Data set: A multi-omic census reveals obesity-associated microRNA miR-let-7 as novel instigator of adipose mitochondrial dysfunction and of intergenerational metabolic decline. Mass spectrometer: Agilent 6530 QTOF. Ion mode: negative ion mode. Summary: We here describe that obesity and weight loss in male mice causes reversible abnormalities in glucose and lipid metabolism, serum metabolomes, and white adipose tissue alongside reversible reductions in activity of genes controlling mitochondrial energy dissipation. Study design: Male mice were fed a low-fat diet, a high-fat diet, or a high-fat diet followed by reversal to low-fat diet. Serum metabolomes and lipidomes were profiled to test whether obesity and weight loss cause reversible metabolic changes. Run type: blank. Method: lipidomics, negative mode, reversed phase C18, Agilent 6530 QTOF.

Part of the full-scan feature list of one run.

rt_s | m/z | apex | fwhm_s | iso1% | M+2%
488 | 664.625 | 1.6e3 | 11 | - | -
488 | 288.020 | 1.5e3 | 11 | - | -
488 | 806.650 | 1.2e3 | 8 | 71 | -
488 | 728.639 | 1.2e3 | 8 | - | -
488 | 195.996 | 1.1e3 | 6 | - | -
488 | 729.638 | 9.4e2 | 8 | 75 | -
489 | 335.041 | 1.3e3 | 6 | - | -
489 | 485.012 | 1.2e3 | 18 | - | -
489 | 157.125 | 1.1e3 | 38 | - | -
489 | 216.940 | 9.2e2 | 9 | - | -
489 | 198.979 | 9.1e2 | 4 | - | -
489 | 389.024 | 9.1e2 | 5 | - | -
489 | 142.119 | 1.0e3 | 9 | - | -
489 | 182.997 | 9.9e2 | 5 | - | -
490 | 285.001 | 1.3e3 | 7 | - | -
490 | 352.216 | 1.3e3 | 27 | - | -
490 | 297.248 | 9.4e2 | 17 | - | -
490 | 171.102 | 1.3e3 | 45 | - | -
490 | 202.035 | 1.3e3 | 13 | - | -
490 | 367.360 | 9.9e2 | 19 | - | -
491 | 225.016 | 1.6e3 | 9 | - | -
491 | 797.039 | 1.4e3 | 71 | - | -
491 | 383.010 | 9.1e2 | 9 | - | -
492 | 546.021 | 1.3e3 | 95 | - | -
492 | 367.003 | 1.3e3 | 33 | - | -
492 | 356.968 | 9.8e2 | 7 | - | -
492 | 694.636 | 9.4e2 | 12 | - | -
493 | 337.233 | 1.2e3 | 13 | - | -
493 | 297.084 | 1.1e3 | 4 | - | -
493 | 531.003 | 1.7e3 | 24 | - | -
493 | 403.126 | 1.1e3 | 19 | - | -
493 | 202.990 | 1.0e3 | 18 | - | -
493 | 157.084 | 9.4e2 | 4 | - | -
494 | 160.059 | 1.0e3 | 4 | - | -
494 | 474.406 | 9.5e2 | 29 | - | -
494 | 710.020 | 9.2e2 | 8 | - | -
494 | 353.207 | 1.5e3 | 20 | - | -
494 | 233.036 | 1.4e3 | 7 | - | -
494 | 340.128 | 1.3e3 | 29 | - | -
494 | 485.009 | 1.3e3 | 6 | - | -
494 | 375.185 | 1.0e3 | 5 | - | -
495 | 146.972 | 1.0e3 | 5 | - | -
495 | 396.988 | 1.2e3 | 17 | - | -
495 | 520.969 | 1.1e3 | 8 | - | -
495 | 192.963 | 1.0e3 | 34 | - | -
496 | 181.072 | 1.2e3 | 5 | - | -
496 | 182.993 | 1.0e3 | 8 | - | -
496 | 226.001 | 1.0e3 | 3 | - | -
496 | 98.944 | 1.4e3 | 60 | - | -
496 | 526.991 | 1.3e3 | 67 | - | -
496 | 487.310 | 1.1e3 | 5 | - | -
497 | 284.271 | 1.1e3 | 22 | - | -
497 | 311.174 | 9.1e2 | 5 | - | -
497 | 389.027 | 1.1e3 | 7 | - | -
497 | 160.063 | 9.9e2 | 25 | - | -
497 | 375.180 | 9.2e2 | 2 | - | -
497 | 390.007 | 9.1e2 | 17 | - | -
498 | 649.013 | 1.1e3 | 45 | - | -
498 | 451.455 | 9.5e2 | 7 | - | -
498 | 687.003 | 9.1e2 | 8 | - | -
499 | 221.004 | 1.7e3 | 10 | - | -
499 | 337.233 | 1.2e3 | 7 | - | -
500 | 195.090 | 1.2e3 | 3 | - | -
500 | 179.063 | 1.1e3 | 3 | - | -
500 | 806.994 | 1.1e3 | 14 | - | -
500 | 499.033 | 1.1e3 | 9 | - | -
500 | 850.674 | 1.1e3 | 10 | 68 | -
500 | 1079.978 | 1.0e3 | 28 | - | -
500 | 240.099 | 9.9e2 | 7 | - | -
500 | 477.468 | 9.6e2 | 6 | - | -
500 | 146.977 | 9.2e2 | 5 | - | -
501 | 656.890 | 1.1e3 | 16 | - | -
501 | 335.038 | 1.6e3 | 22 | - | -
501 | 529.643 | 1.3e3 | 4 | - | -
501 | 526.996 | 1.1e3 | 6 | - | -
501 | 383.177 | 9.8e2 | 18 | - | -
502 | 523.006 | 1.3e3 | 31 | - | -
502 | 746.642 | 1.2e3 | 10 | - | -
502 | 447.029 | 1.1e3 | 3 | - | -
502 | 146.974 | 1.1e3 | 11 | - | -
502 | 687.014 | 9.5e2 | 6 | - | -
502 | 663.009 | 9.4e2 | 6 | - | -
502 | 697.656 | 9.3e2 | 12 | - | -
503 | 367.005 | 1.3e3 | 12 | - | -
503 | 773.663 | 1.0e3 | 9 | 60 | -
503 | 157.086 | 9.9e2 | 11 | - | -
503 | 520.971 | 1.1e3 | 10 | - | -
503 | 642.997 | 9.8e2 | 28 | - | -
503 | 870.653 | 9.6e2 | 9 | 68 | -
504 | 285.189 | 1.7e3 | 3 | - | -
504 | 824.662 | 1.6e3 | 8 | 55 | -
504 | 219.011 | 1.5e3 | 5 | - | -
504 | 365.035 | 1.5e3 | 13 | - | -
504 | 423.134 | 1.3e3 | 3 | - | -
504 | 678.642 | 1.3e3 | 7 | 52 | -
504 | 299.147 | 1.2e3 | 4 | - | -
504 | 181.073 | 1.1e3 | 10 | - | -
504 | 684.981 | 1.1e3 | 22 | - | -
504 | 180.978 | 1.1e3 | 16 | - | -
505 | 225.017 | 1.6e3 | 3 | - | -
